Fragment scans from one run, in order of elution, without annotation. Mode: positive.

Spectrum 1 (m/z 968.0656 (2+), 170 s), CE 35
|M/Z|I(rel)|
|-----|-----|
|173.4587|999|
|1775.0425|533|
|1774.0513|350|
|162.0763|324|
|508.4002|250|
|490.2890|222|
|1025.5156|198|
|420.3840|197|
|958.4874|196|
|372.1440|169|
|1634.0073|165|
|949.6232|163|
|375.0629|148|
|259.8763|148|
|359.3681|146|
|290.0628|144|
|951.4659|144|
|494.1331|139|
|519.7314|139|
|197.1400|134|
|274.0190|132|
|247.1652|129|

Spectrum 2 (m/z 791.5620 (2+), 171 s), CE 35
|M/Z|I(rel)|
|-----|-----|
|133.0860|999|
|177.1124|491|
|173.4594|435|
|221.1387|284|
|791.5720|174|
|341.3417|114|
|353.2183|96|
|783.5489|93|
|265.1650|87|
|309.1914|83|
|199.1250|76|
|385.3680|70|
|175.0967|69|
|283.1755|67|
|1136.7045|65|
|1388.9816|63|
|134.0895|63|
|1257.9209|62|
|1048.6547|60|
|1004.6237|56|
|1124.8273|55|
|1344.9583|52|

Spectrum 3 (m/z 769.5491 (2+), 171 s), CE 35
|M/Z|I(rel)|
|-----|-----|
|133.0860|999|
|177.1124|566|
|769.5482|279|
|221.1387|254|
|173.4613|175|
|199.1258|131|
|341.3428|118|
|385.3692|116|
|761.5381|113|
|1212.8718|93|
|243.1520|87|
|1301.9313|87|
|265.1645|82|
|1004.6226|81|
|175.0968|80|
|1048.6478|78|
|131.0704|78|
|1257.9086|73|
|229.6519|71|
|251.6655|70|
|309.1915|69|
|342.3455|69|

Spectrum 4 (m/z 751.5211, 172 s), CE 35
|M/Z|I(rel)|
|-----|-----|
|751.5191|999|
|711.9442|73|
|386.2573|73|
|455.3487|73|
|175.9619|66|
|90.0386|47|

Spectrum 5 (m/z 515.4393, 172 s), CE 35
|M/Z|I(rel)|
|-----|-----|
|515.4370|999|
|105.0699|177|
|89.0599|117|
|497.4117|99|
|497.4503|92|
|441.0304|57|
|153.8034|51|
|274.2212|50|
|285.0061|49|
|86.8847|44|
|83.0765|44|

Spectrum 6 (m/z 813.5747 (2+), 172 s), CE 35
|M/Z|I(rel)|
|-----|-----|
|173.4580|999|
|177.1123|408|
|813.5679|380|
|221.1385|247|
|173.4673|164|
|161.1170|127|
|199.1259|112|
|1389.9805|106|
|494.6331|100|
|1300.9391|96|
|1238.0475|95|
|232.6143|94|
|285.9969|92|
|383.9816|90|
|1136.7073|89|
|1093.4836|88|
|227.7628|79|
|228.5695|78|
|176.6383|73|
|136.4419|70|
|193.2806|68|

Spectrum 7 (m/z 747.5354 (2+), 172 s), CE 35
|M/Z|I(rel)|
|-----|-----|
|133.0860|999|
|173.4631|712|
|177.1125|436|
|221.1385|188|
|173.4538|170|
|309.1920|146|
|283.1761|117|
|341.3422|113|
|1169.8534|104|
|1168.8561|101|
|1460.2323|100|
|199.1259|97|
|265.1649|95|
|1048.6459|95|
|1212.8711|85|
|175.0969|81|
|1092.6737|81|
|527.9562|76|
|435.4778|72|
|494.3105|71|
|529.3214|70|
|285.5125|69|

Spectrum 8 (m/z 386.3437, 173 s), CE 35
|M/Z|I(rel)|
|-----|-----|
|386.3431|999|
|354.3207|18|
|174.0919|12|
|162.0915|12|
|115.0868|12|
|161.0833|10|
|325.3311|9|
|156.9298|9|
|330.7594|9|
|377.9375|8|
|166.1086|8|
|274.2965|8|
|278.8041|7|
|303.2297|7|

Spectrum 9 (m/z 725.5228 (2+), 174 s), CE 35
|M/Z|I(rel)|
|-----|-----|
|173.4611|999|
|133.0860|876|
|177.1120|356|
|221.1388|174|
|916.5646|126|
|199.1260|117|
|893.5571|103|
|388.8311|98|
|353.2164|93|
|1037.7803|92|
|472.0519|87|
|1163.5078|84|
|1053.4982|78|
|300.9823|77|
|134.0891|76|
|537.9249|75|
|332.6782|75|
|192.9682|73|
|272.6193|72|
|355.5076|67|
|216.4987|66|
|229.6515|65|

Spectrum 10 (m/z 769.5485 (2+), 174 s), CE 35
|M/Z|I(rel)|
|-----|-----|
|133.0861|999|
|173.4574|696|
|177.1124|430|
|221.1384|198|
|283.1753|149|
|173.4665|141|
|161.1181|136|
|769.5493|134|
|229.6521|132|
|223.1541|116|
|929.0677|107|
|189.9563|106|
|925.3254|105|
|1176.1589|105|
|280.8780|98|
|169.0279|96|
|219.4414|96|
|301.7744|96|
|283.9034|95|
|192.7430|87|
|232.1847|86|
|215.8310|85|

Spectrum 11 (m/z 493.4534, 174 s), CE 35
|M/Z|I(rel)|
|-----|-----|
|493.4532|999|
|423.3737|27|
|105.0698|27|
|89.0597|23|
|475.4269|22|
|133.0862|18|
|426.7456|11|
|69.8889|11|
|429.4221|10|
|254.8643|10|
|114.0687|10|

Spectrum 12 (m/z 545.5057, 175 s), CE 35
|M/Z|I(rel)|
|-----|-----|
|528.4982|999|
|105.0699|181|
|528.4592|135|
|90.9320|102|
|207.1009|97|
|203.7891|95|
|180.8229|90|
|118.8891|87|
|353.3842|86|
|162.0959|83|
|120.9500|81|
|91.9579|76|

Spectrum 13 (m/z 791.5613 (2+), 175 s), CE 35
|M/Z|I(rel)|
|-----|-----|
|173.4597|999|
|133.0860|799|
|177.1125|354|
|793.0636|224|
|784.0524|161|
|1346.9648|137|
|221.1393|125|
|793.5697|123|
|1005.6187|122|
|1081.8011|119|
|341.3413|115|
|134.0892|109|
|260.9168|95|
|310.3789|93|
|226.4129|90|
|305.6830|89|
|659.8859|88|
|239.1685|86|
|247.4136|78|
|145.3851|71|
|159.7672|67|
|152.1401|66|

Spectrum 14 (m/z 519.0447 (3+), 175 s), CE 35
|M/Z|I(rel)|
|-----|-----|
|173.4620|999|
|133.0860|629|
|177.1122|452|
|933.1913|172|
|1376.1958|144|
|410.2581|140|
|215.3977|136|
|244.5692|135|
|280.8300|132|
|657.9966|131|
|202.1605|129|
|225.9293|123|
|170.5681|120|
|186.3166|116|
|185.2302|108|
|133.9290|98|
|133.0809|95|

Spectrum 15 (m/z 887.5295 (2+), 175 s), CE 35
|M/Z|I(rel)|
|-----|-----|
|173.4572|999|
|147.3560|559|
|147.3657|360|
|173.4663|267|
|147.3461|250|
|313.3108|247|
|913.5287|219|
|147.3370|208|
|839.8011|204|
|173.6539|189|
|147.3758|188|
|773.2083|180|
|541.2943|179|
|375.1288|177|
|312.1199|172|
|221.0154|167|
|370.4389|164|
|147.3859|155|

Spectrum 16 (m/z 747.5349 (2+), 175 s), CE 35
|M/Z|I(rel)|
|-----|-----|
|173.4608|999|
|133.0860|243|
|177.1125|133|
|262.9159|76|
|381.3807|76|
|1440.2267|68|
|595.9996|65|
|360.4707|63|
|803.9160|62|
|360.3875|61|
|350.4731|60|
|573.6490|58|
|246.1152|58|
|191.8410|56|
|364.6517|56|
|239.4383|54|
|139.6963|49|
|141.7201|44|
|173.1247|43|

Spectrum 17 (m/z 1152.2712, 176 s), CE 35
|M/Z|I(rel)|
|-----|-----|
|882.5747|999|
|584.3669|973|
|980.6435|949|
|452.7010|732|
|698.4584|699|
|690.9745|668|
|667.2635|624|
|569.1451|573|
|239.2325|558|
|460.3750|554|
|261.8115|519|
|137.1796|433|
|138.0827|401|

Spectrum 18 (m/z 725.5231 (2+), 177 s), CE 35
|M/Z|I(rel)|
|-----|-----|
|133.0860|999|
|177.1124|458|
|173.4646|268|
|221.1387|246|
|725.5224|179|
|173.4547|177|
|341.3427|144|
|385.3690|104|
|199.1254|84|
|353.2167|79|
|297.3153|75|
|828.5171|72|
|1125.8309|71|
|175.0969|69|
|131.0703|65|
|1168.8466|61|
|717.5099|58|
|134.0895|57|
|309.1922|57|
|960.5941|56|
|283.1770|54|
|872.5433|53|

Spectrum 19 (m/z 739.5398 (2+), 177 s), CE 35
|M/Z|I(rel)|
|-----|-----|
|173.4563|999|
|1434.0111|786|
|147.3613|602|
|133.0859|578|
|147.3512|421|
|1433.0055|389|
|173.4654|384|
|147.3410|337|
|698.7219|276|
|147.3716|255|
|221.1392|247|
|947.7711|224|
|439.4012|220|
|426.4627|220|
|147.3325|215|
|147.3810|215|
|436.3555|209|
|163.6034|208|
|147.4092|190|
|159.1476|180|
|142.3039|180|
|134.6871|170|

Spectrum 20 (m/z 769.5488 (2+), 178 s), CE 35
|M/Z|I(rel)|
|-----|-----|
|133.0860|999|
|177.1124|509|
|221.1386|300|
|173.4643|293|
|341.3425|199|
|769.5490|172|
|173.4547|169|
|385.3687|133|
|960.5972|125|
|916.5688|101|
|131.0707|93|
|199.1254|92|
|1212.8793|91|
|1345.9648|86|
|761.0351|82|
|1004.6185|75|
|353.2189|75|
|1256.9020|74|
|309.1902|74|
|761.5397|71|
|1168.8438|71|
|1389.9850|71|

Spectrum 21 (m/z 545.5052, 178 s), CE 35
|M/Z|I(rel)|
|-----|-----|
|545.5051|999|
|527.4949|67|
|349.2860|11|

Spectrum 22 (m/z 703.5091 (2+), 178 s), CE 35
|M/Z|I(rel)|
|-----|-----|
|133.0860|999|
|177.1123|394|
|173.4563|218|
|134.0895|176|
|221.1389|160|
|705.0127|144|
|173.4657|128|
|178.1159|127|
|199.1256|117|
|1126.8239|110|
|341.3418|108|
|696.4995|107|
|283.1757|101|
|199.6270|100|
|1214.8815|97|
|695.9979|94|
|342.3450|83|
|1170.8555|78|
|177.6141|78|
|309.1910|77|
|265.1645|71|
|175.0969|68|

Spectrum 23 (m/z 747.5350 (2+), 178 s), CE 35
|M/Z|I(rel)|
|-----|-----|
|133.0861|999|
|173.4585|944|
|177.1123|520|
|221.1386|219|
|341.3429|215|
|749.0374|194|
|731.5460|186|
|740.0256|160|
|134.0895|142|
|749.5427|136|
|1214.8854|131|
|309.1920|121|
|1170.8435|109|
|740.5290|107|
|342.3470|103|
|1150.4377|94|
|1228.8623|84|
|613.8925|83|
|344.3963|82|
|178.1161|81|
|205.3619|77|
|391.4721|77|

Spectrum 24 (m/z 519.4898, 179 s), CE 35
|M/Z|I(rel)|
|-----|-----|
|519.4893|999|
|501.4791|91|
|89.0596|18|
|133.0860|15|

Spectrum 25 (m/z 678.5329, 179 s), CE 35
|M/Z|I(rel)|
|-----|-----|
|678.5322|999|
|128.1433|247|
|184.0735|111|
|341.0250|77|
|635.0146|74|
|81.0540|70|
|150.9502|68|
|138.0268|67|

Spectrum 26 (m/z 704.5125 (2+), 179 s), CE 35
|M/Z|I(rel)|
|-----|-----|
|173.4595|999|
|706.5176|218|
|133.0858|150|
|1129.7816|111|
|1173.8013|107|
|965.5490|102|
|919.6536|85|
|182.5026|83|
|789.4450|82|
|675.6301|79|
|255.6740|79|
|372.1130|77|
|454.7763|76|
|133.8603|75|
|249.3176|75|
|220.4781|74|
|222.3716|74|
|130.4459|69|
|188.8223|66|
|176.4957|64|
|142.3025|54|

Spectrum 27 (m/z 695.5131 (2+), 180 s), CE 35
|M/Z|I(rel)|
|-----|-----|
|173.4635|999|
|1345.9590|622|
|1344.9531|448|
|133.0860|446|
|173.4542|360|
|221.1384|189|
|551.4253|177|
|650.4927|152|
|666.7973|132|
|177.1120|118|
|1241.8899|117|
|496.5033|113|
|381.4797|107|
|404.5310|106|
|442.6507|104|
|291.5800|97|
|502.9644|95|
|163.3905|85|
|130.4025|76|
|146.6383|76|
|127.0866|72|

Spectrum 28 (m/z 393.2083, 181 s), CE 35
|M/Z|I(rel)|
|-----|-----|
|172.1157|999|
|393.2116|981|
|361.3588|791|
|116.0528|719|
|347.3444|383|
|69.0239|292|
|375.3749|263|
|383.9889|254|
|72.8922|235|
|168.1711|233|
|254.1825|228|
|287.9659|221|
|103.9368|220|
|138.9887|198|

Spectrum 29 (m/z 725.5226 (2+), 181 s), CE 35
|M/Z|I(rel)|
|-----|-----|
|133.0859|999|
|173.4635|560|
|177.1123|500|
|221.1386|307|
|173.4540|216|
|199.1257|178|
|243.1516|119|
|265.1667|108|
|131.0705|100|
|916.5687|99|
|873.5468|95|
|341.3429|94|
|385.3676|93|
|221.6405|86|
|388.2981|85|
|1036.8254|82|
|353.2152|82|
|376.9231|77|
|322.0049|76|
|249.1170|74|
|462.5790|74|
|635.4863|71|

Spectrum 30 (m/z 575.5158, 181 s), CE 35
|M/Z|I(rel)|
|-----|-----|
|544.4926|999|
|558.5084|290|
|277.2165|59|
|559.3839|58|
|388.3944|53|
|430.4250|49|
|526.4814|45|
|89.0597|44|
|133.0861|33|
|446.3833|32|
|447.2592|26|
|543.4905|26|
|177.1120|24|
|121.0648|21|
|249.1678|21|
|173.0173|21|
|117.0122|20|

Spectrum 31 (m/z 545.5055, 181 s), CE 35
|M/Z|I(rel)|
|-----|-----|
|545.5051|999|
|527.4945|71|
|349.2860|11|

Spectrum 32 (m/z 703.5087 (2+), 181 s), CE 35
|M/Z|I(rel)|
|-----|-----|
|173.4617|999|
|133.0860|584|
|221.1382|242|
|177.1122|221|
|341.3423|147|
|703.5081|122|
|1007.1027|105|
|1313.3629|105|
|508.7802|101|
|219.2086|99|
|303.3266|92|
|976.7195|91|
|203.0946|85|
|308.8279|84|
|206.8471|78|
|146.1039|72|
|178.3759|65|
|151.0435|64|
|137.1400|63|
|126.2669|60|

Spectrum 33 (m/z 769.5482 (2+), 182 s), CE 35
|M/Z|I(rel)|
|-----|-----|
|133.0860|999|
|173.4625|574|
|177.1125|535|
|147.3622|234|
|147.3522|232|
|221.1390|183|
|147.3427|156|
|251.6651|156|
|1004.6326|144|
|175.0966|139|
|341.3426|133|
|297.3155|127|
|265.1653|119|
|1169.8551|107|
|556.8689|104|
|829.5180|103|
|210.7408|101|
|147.3720|98|
|797.3192|96|
|315.3047|95|
|385.3702|93|
|233.8428|89|

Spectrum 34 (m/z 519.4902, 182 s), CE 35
|M/Z|I(rel)|
|-----|-----|
|519.4895|999|
|501.4792|100|
|89.0597|16|
|133.0860|9|

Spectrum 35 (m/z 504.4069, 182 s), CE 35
|M/Z|I(rel)|
|-----|-----|
|89.0598|999|
|133.0858|482|
|376.6740|449|
|390.0221|380|
|432.3459|379|
|484.2463|378|
|283.2454|362|
|138.0426|334|
|260.9813|332|
|169.0880|327|
|133.9548|324|
|138.0357|310|

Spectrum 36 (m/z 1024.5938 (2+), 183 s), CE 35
|M/Z|I(rel)|
|-----|-----|
|173.4639|999|
|173.4545|552|
|204.0869|320|
|419.8751|272|
|186.0767|271|
|395.3165|260|
|459.7224|258|
|462.0347|256|
|782.3039|242|
|1260.0325|240|
|1306.5739|236|
|209.3964|234|
|502.3225|232|
|381.9890|231|
|260.0167|227|
|384.7791|226|
|267.5013|215|
|167.9250|215|
|245.1892|203|
|228.7087|193|
|159.8855|190|
|158.2957|188|

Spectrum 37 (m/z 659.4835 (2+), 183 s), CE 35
|M/Z|I(rel)|
|-----|-----|
|133.0861|999|
|173.4604|774|
|177.1124|604|
|221.1389|423|
|341.3429|240|
|199.1256|217|
|828.5181|183|
|651.4692|152|
|784.4954|145|
|309.1918|142|
|385.3696|135|
|117.0910|134|
|992.7423|131|
|265.1650|130|
|243.1521|122|
|1124.8260|118|
|173.4683|113|
|872.5402|113|
|917.5707|110|
|173.4524|102|
|353.2178|101|
|1168.8462|95|

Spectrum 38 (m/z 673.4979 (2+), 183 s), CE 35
|M/Z|I(rel)|
|-----|-----|
|173.4576|999|
|1301.9343|706|
|133.0861|571|
|1300.9272|496|
|460.2850|253|
|177.1125|201|
|173.4666|167|
|459.2818|135|
|961.8935|114|
|292.8424|109|
|268.6139|102|
|428.0940|97|
|261.1278|96|
|221.1388|95|
|217.6132|95|
|194.9642|94|
|624.1757|93|
|134.0893|77|
|221.9673|77|
|118.7691|75|
|130.5057|66|
|141.6592|65|

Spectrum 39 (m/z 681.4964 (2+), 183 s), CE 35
|M/Z|I(rel)|
|-----|-----|
|133.0860|999|
|177.1124|459|
|231.1705|284|
|637.4921|283|
|173.4567|255|
|221.1389|235|
|407.3282|220|
|147.3555|181|
|134.0893|170|
|379.3336|137|
|524.4070|123|
|673.9811|117|
|683.0062|106|
|173.4661|105|
|342.3454|102|
|199.1258|98|
|178.1161|98|
|385.3692|93|
|131.0703|85|
|199.6276|84|
|222.1427|84|
|283.1755|84|

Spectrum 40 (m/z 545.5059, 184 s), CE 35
|M/Z|I(rel)|
|-----|-----|
|545.5051|999|
|527.4949|85|
|349.2860|13|

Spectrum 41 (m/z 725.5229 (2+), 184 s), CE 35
|M/Z|I(rel)|
|-----|-----|
|133.0860|999|
|173.4637|503|
|177.1125|479|
|173.4540|199|
|221.1389|157|
|341.3425|146|
|717.5098|144|
|298.0454|138|
|1005.6235|86|
|1081.8068|86|
|1213.8739|81|
|221.6404|79|
|134.0891|76|
|873.5463|62|
|917.5766|61|
|397.2429|60|
|175.0965|60|
|309.1926|60|
|396.9862|58|
|342.3442|56|
|283.1761|55|
|596.3832|55|

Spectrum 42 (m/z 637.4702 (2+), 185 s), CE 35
|M/Z|I(rel)|
|-----|-----|
|133.0860|999|
|177.1124|582|
|173.4646|433|
|173.4550|306|
|221.1388|268|
|341.3425|198|
|117.0914|127|
|784.4925|122|
|1036.7716|117|
|652.4055|114|
|385.3674|112|
|175.0968|107|
|243.1530|105|
|353.2186|105|
|131.0704|105|
|992.7390|103|
|629.4613|101|
|696.4419|98|
|265.1656|97|
|309.1914|88|
|494.3034|86|
|155.0994|85|

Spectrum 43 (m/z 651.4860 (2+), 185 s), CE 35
|M/Z|I(rel)|
|-----|-----|
|1256.9044|999|
|1257.9069|890|
|133.0860|759|
|173.4553|702|
|173.4653|681|
|177.1121|324|
|1258.0861|195|
|1183.6045|183|
|781.4103|175|
|213.2061|174|
|699.2542|155|
|550.2944|152|
|186.2372|143|
|198.1280|140|
|221.1389|137|
|341.3436|137|
|217.8264|132|
|132.3646|119|
|117.0607|118|
|192.8465|117|
|162.1591|116|
|158.6027|115|

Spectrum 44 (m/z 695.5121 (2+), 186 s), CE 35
|M/Z|I(rel)|
|-----|-----|
|173.4624|999|
|1345.9572|571|
|147.3601|559|
|1344.9481|295|
|173.4531|278|
|133.0860|267|
|147.3706|232|
|147.3504|228|
|147.3412|215|
|177.1125|190|
|1087.1016|171|
|1027.4363|165|
|518.8956|156|
|642.4907|154|
|326.2804|153|
|373.2754|145|
|147.3307|142|
|237.7927|142|
|131.6546|129|
|184.1794|128|
|147.3805|127|
|160.9917|121|

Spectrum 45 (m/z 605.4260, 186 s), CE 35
|M/Z|I(rel)|
|-----|-----|
|605.4243|999|
|215.9232|74|
|307.1733|70|
|596.6214|61|
|298.2628|60|
|577.2065|59|

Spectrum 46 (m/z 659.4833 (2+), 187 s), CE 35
|M/Z|I(rel)|
|-----|-----|
|173.4636|999|
|133.0861|676|
|177.1124|358|
|173.4544|334|
|221.1386|129|
|501.4722|125|
|178.7466|120|
|359.1189|113|
|231.2200|112|
|218.7035|111|
|156.8963|107|
|134.0893|107|
|166.4041|106|
|181.7787|104|
|231.3309|102|
|164.3537|102|
|167.6278|94|
|193.6240|91|
|119.9780|82|

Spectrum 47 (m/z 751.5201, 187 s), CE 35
|M/Z|I(rel)|
|-----|-----|
|751.5213|999|
|468.6718|49|
|185.0256|46|
|128.9207|41|
|187.1466|35|
|151.8420|33|
|111.9468|33|
|97.0914|27|
|92.0686|26|
|99.0734|24|
|90.0699|23|
|100.8790|23|

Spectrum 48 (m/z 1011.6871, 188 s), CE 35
|M/Z|I(rel)|
|-----|-----|
|393.0762|999|
|133.0859|843|
|380.7524|827|
|183.7982|791|
|314.7709|777|
|414.4576|769|
|389.1909|766|
|376.0708|702|
|276.8573|700|
|126.8711|576|
|118.8892|538|
|122.9413|511|

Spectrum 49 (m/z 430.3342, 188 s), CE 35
|M/Z|I(rel)|
|-----|-----|
|120.0807|999|
|166.0869|371|
|343.9543|310|
|117.1449|306|
|327.9915|295|
|105.1019|293|
|101.0887|276|
|376.8198|276|
|242.8441|258|

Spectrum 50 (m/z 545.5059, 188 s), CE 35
|M/Z|I(rel)|
|-----|-----|
|545.5051|999|
|527.4948|77|
|349.2860|12|

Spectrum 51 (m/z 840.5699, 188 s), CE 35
|M/Z|I(rel)|
|-----|-----|
|840.5714|999|
|218.2536|305|
|405.3919|267|
|366.6630|259|
|168.1782|237|
|106.8773|170|
|98.0693|154|

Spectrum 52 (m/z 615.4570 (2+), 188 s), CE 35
|M/Z|I(rel)|
|-----|-----|
|133.0861|999|
|173.4624|647|
|177.1124|353|
|221.1385|249|
|385.3682|118|
|117.0911|108|
|199.1256|96|
|265.1647|80|
|1201.6785|77|
|723.4410|72|
|317.0061|68|
|317.7570|67|
|226.5010|66|
|696.4352|65|
|223.2778|63|
|302.2118|60|
|551.2344|58|
|208.6000|54|
|149.2020|52|
|137.6097|52|
|169.3632|52|
|134.6399|47|

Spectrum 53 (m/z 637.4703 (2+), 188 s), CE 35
|M/Z|I(rel)|
|-----|-----|
|173.4599|999|
|133.0860|683|
|177.1125|291|
|873.5434|91|
|535.4556|85|
|916.5776|83|
|1169.2212|80|
|679.4058|78|
|117.0910|76|
|503.3625|75|
|628.9578|72|
|445.0372|71|
|480.9237|66|
|200.7732|61|
|125.9518|55|
|131.0466|54|
|142.3708|53|
|134.2924|53|
|141.1593|49|
|126.1981|49|
|120.6023|41|
|119.5363|38|

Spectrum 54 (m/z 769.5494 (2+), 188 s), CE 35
|M/Z|I(rel)|
|-----|-----|
|133.0860|999|
|177.1122|498|
|173.4556|353|
|173.4654|305|
|147.3539|277|
|221.1386|200|
|199.1257|175|
|1092.6758|174|
|341.3422|157|
|147.3434|156|
|769.5524|156|
|147.3642|153|
|147.3743|149|
|309.8387|119|
|761.5378|113|
|147.3360|112|
|147.3840|110|
|453.3418|104|
|147.3249|103|
|385.3702|93|
|302.7398|92|
|365.4978|91|

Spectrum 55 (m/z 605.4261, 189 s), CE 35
|M/Z|I(rel)|
|-----|-----|
|605.4243|999|
|109.1013|73|
|252.1380|65|
|307.1738|61|
|595.2905|59|
|108.9240|54|

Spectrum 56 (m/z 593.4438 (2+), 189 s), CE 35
|M/Z|I(rel)|
|-----|-----|
|133.0860|999|
|177.1124|460|
|173.4570|436|
|221.1388|270|
|199.1260|150|
|173.4662|135|
|117.0911|132|
|178.1160|109|
|905.7021|97|
|353.2163|89|
|994.7557|88|
|785.4940|82|
|949.7193|82|
|585.9277|80|
|177.6144|79|
|341.3416|79|
|134.0895|78|
|680.4207|78|
|131.0704|76|
|221.6404|74|
|309.1920|71|
|630.4434|70|

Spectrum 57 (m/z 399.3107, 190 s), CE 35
|M/Z|I(rel)|
|-----|-----|
|399.3092|999|
|101.0599|106|
|129.0543|91|
|77.9752|90|
|202.9473|75|
|180.8373|75|
|203.1748|71|

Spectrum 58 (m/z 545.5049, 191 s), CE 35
|M/Z|I(rel)|
|-----|-----|
|545.5052|999|
|527.4946|72|
|349.2864|8|

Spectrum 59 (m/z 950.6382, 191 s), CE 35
|M/Z|I(rel)|
|-----|-----|
|259.1696|999|
|203.1067|206|
|579.7733|87|
|563.7974|82|
|192.7717|80|
|755.0455|77|
|589.8318|77|
|315.9243|76|
|338.1756|69|
|254.7726|69|
|144.8938|68|
|187.9686|63|
|145.1569|60|
|116.9258|51|
|124.0569|50|
|104.0152|47|
|99.9134|43|
|107.9554|43|
|103.9210|41|

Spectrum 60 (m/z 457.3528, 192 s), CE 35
|M/Z|I(rel)|
|-----|-----|
|457.3532|999|
|168.8741|286|
|399.1024|269|
|135.1577|265|
|325.2003|254|
|83.9984|251|
|208.7928|224|
|118.9770|214|

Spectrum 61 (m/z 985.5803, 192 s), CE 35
|M/Z|I(rel)|
|-----|-----|
|985.5787|999|
|914.5413|156|
|801.4575|105|
|654.3894|83|
|755.4526|71|
|868.5339|57|
|608.3837|50|
|491.3257|42|
|473.3146|14|
|976.9377|10|
|800.4743|10|
|959.0352|10|
|782.4619|10|
|668.0945|9|
|913.5609|9|
|634.9760|8|
|283.9509|8|
|326.8487|8|
|510.0122|8|
|282.1227|8|
|181.0851|7|
|204.0647|7|

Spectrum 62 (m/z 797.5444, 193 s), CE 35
|M/Z|I(rel)|
|-----|-----|
|797.5435|999|
|569.8063|849|
|757.4456|841|
|259.0909|837|
|600.9527|799|
|377.0243|721|
|177.1124|662|
|193.9051|641|
|161.0796|624|
|100.8757|381|

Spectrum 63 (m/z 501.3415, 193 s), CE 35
|M/Z|I(rel)|
|-----|-----|
|501.3409|999|
|89.0597|124|
|75.0208|123|
|319.1376|121|
|372.1749|107|
|346.1982|105|
|127.0580|99|
|216.1823|97|
|84.1076|94|

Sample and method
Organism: Homo sapiens
Instrument: Obitrap ID-X Tribrid
Sample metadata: material: tibial bone; method: reversed-phase C18, positive ESI, lipidomics; decomposition stage: Skeletonised; time: 219 days post-mortem; clinical group: deceased body donor
Project: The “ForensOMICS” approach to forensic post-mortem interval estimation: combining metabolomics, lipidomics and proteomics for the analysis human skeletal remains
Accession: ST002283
